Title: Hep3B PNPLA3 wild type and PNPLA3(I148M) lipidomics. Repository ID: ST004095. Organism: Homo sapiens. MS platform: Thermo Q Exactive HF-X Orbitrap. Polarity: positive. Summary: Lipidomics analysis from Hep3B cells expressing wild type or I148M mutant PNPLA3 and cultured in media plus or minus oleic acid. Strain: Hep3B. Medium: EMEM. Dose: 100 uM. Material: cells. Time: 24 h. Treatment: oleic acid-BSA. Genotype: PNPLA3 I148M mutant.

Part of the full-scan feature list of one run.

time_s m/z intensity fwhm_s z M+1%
1359 703.6540 7.3e5 151 1 28
1359 663.6396 7.1e5 146 - -
1359 760.6897 6.3e5 12 1 53
1360 946.9160 5.7e6 6 1 69
1360 750.7125 2.6e6 6 - -
1360 1483.3911 8.2e5 4 - -
1360 981.8847 8.0e5 6 1 71
1360 1485.3965 5.8e5 4 - -
1360 1417.3425 5.1e5 5 1 133
1361 1047.9284 1.0e6 6 1 68
1361 1069.9874 9.3e5 6 1 57
1362 647.6335 2.1e6 7 1 45
1362 1263.1872 1.5e6 6 1 108
1363 920.9004 7.5e6 5 1 67
1363 925.8555 8.1e5 4 1 67
1363 577.5184 6.4e5 8 1 49
1364 950.9109 5.1e6 5 1 68
1364 622.6225 5.7e5 9 - -
1365 1092.9900 5.0e5 6 1 83
1366 1436.3092 2.7e6 6 1 125
1366 1212.9894 1.9e6 5 1 80
1366 243.2109 1.2e6 5 - -
1366 780.7225 1.1e6 6 1 57
1366 273.1848 1.1e6 36 - -
1366 257.2263 8.8e5 5 - -
1366 986.8836 5.3e5 160 - -
1367 1076.0144 2.1e6 5 1 83
1367 1414.3334 1.4e6 5 1 104
1367 215.1795 7.8e5 5 - -
1367 287.2731 7.3e5 5 - -
1367 1066.9741 6.7e5 8 - -
1367 259.2419 6.4e5 5 - -
1367 233.2263 5.8e5 5 - -
1368 894.8845 2.5e6 5 1 61
1368 621.6194 1.2e6 7 - -
1369 776.7279 2.3e6 7 1 65
1369 1457.3749 2.3e6 7 1 125
1369 751.7109 2.1e6 8 1 43
1369 1483.3903 1.1e6 6 1 107
1370 750.7121 2.7e6 5 - -
1372 1021.9133 1.9e6 7 1 62
1372 802.7434 1.4e6 6 1 62
1372 1072.9836 8.1e5 7 1 79
1372 760.6896 6.5e5 27 - -
1372 1040.9576 6.5e5 5 1 60
1372 1037.8877 6.3e5 6 1 87
1374 995.8979 2.4e6 7 1 69
1374 1046.9685 1.1e6 7 1 80
1374 1011.8682 8.5e5 6 1 60
1375 828.7583 5.1e5 6 1 62
1378 1379.3288 3.1e6 5 1 106
1378 698.6809 8.7e5 6 1 48
1378 1384.2817 6.0e5 5 1 118
1379 969.8828 1.9e6 6 1 63
1379 934.9161 7.6e5 6 1 77
1379 1020.9525 7.2e5 6 1 71
1379 383.3669 5.2e5 7 1 33
1381 948.8739 2.0e6 6 1 63
1381 649.5921 1.0e6 6 1 55
1384 738.7123 7.5e5 6 - -
1384 1459.3908 5.1e5 5 1 102
1384 1030.9743 1.0e6 11 1 73
1387 1071.0049 2.0e6 6 1 75
1388 1004.9581 1.9e6 8 1 81
1390 974.9474 7.8e5 9 1 68
1391 1331.2503 2.1e6 6 1 106
1391 1241.0209 1.1e6 6 1 89
1393 778.7453 7.4e5 6 - -
1394 948.9309 1.2e6 8 1 60
1395 978.9422 1.3e6 7 1 72
1399 1044.9895 2.3e6 12 1 86
1399 922.9151 9.6e5 7 1 60
1400 1516.4446 6.4e5 7 1 50
1401 1104.0450 1.6e6 6 1 83
1401 808.7537 1.2e6 6 1 65
1401 757.6841 1.2e6 6 - -
1401 282.2790 1.1e6 192 - -
1401 556.4416 8.4e5 194 - -
1401 243.2110 8.4e5 6 1 22
1401 257.2263 6.2e5 6 - -
1401 215.1795 6.1e5 6 - -
1402 1492.3705 2.6e6 6 1 132
1402 779.7395 1.5e6 7 1 57
1402 1470.3950 1.3e6 5 1 95
1402 773.6565 6.5e5 6 1 54
1403 758.6836 9.5e5 9 - -
1404 1514.4371 1.2e6 8 1 86
1405 1281.0522 4.8e6 6 1 99
1405 1018.9734 4.2e6 7 1 72
1405 778.7449 6.4e5 5 - -
1405 1513.4401 5.7e5 5 - -
1411 992.9577 3.8e6 6 1 71
1417 369.3515 4.5e6 7 1 28
1417 1435.3906 1.1e6 5 1 114
1424 1399.3127 9.2e5 7 1 100
1428 1073.0204 6.3e5 7 1 86
1442 369.3515 7.3e6 6 1 31
1442 1543.4847 3.0e6 6 1 116
1442 780.7590 2.5e6 6 1 58
1455 271.1515 1.9e6 160 - -
1457 760.6763 6.1e5 15 - -
1461 369.3514 6.3e6 6 1 28
1461 1496.4068 5.3e5 4 1 102
1462 1491.4533 2.4e6 6 1 107
1462 754.7432 6.5e5 7 1 59
1463 1028.9156 7.1e5 146 - -
1463 343.1726 5.1e5 167 - -
1471 717.6120 9.0e5 161 - -
1487 369.3512 5.4e5 7 1 30
1492 234.0972 1.2e6 166 - -
1497 760.6897 7.5e5 93 - -
1499 504.0408 7.3e5 8 1 20
1501 213.0870 1.5e6 4 - -
1501 707.6054 1.2e6 194 - -
1501 217.1046 1.2e6 187 - -
1501 441.2975 5.4e5 27 1 34
1502 226.9516 5.2e6 5 1 4
1502 294.9390 1.3e6 5 - -
1502 362.9263 1.3e6 5 - -
1502 430.9138 1.2e6 4 - -
1502 498.9013 6.7e5 4 - -
1502 215.1253 5.9e5 106 - -
1502 265.1323 5.6e5 13 - -
1503 288.9221 1.4e6 5 - -
1503 272.9444 9.2e5 5 1 14
1503 242.9256 8.5e5 5 - -
1503 220.9348 7.9e5 6 - -
1503 356.9093 5.7e5 5 - -
1503 340.9319 5.3e5 5 - -
1504 249.1548 9.4e5 6 1 17
1505 230.1239 1.6e6 7 1 12
1505 211.0929 5.4e5 10 1 12
1508 786.6009 6.7e5 4 - -
1508 205.0749 6.2e5 14 1 7
1509 246.1014 2.7e6 12 1 10
1510 227.0703 4.1e6 15 1 10
1510 285.2172 5.7e5 8 1 18
1512 316.0016 7.1e5 14 1 9
1517 296.9707 5.2e5 18 1 9
1518 208.0394 1.8e6 26 1 9
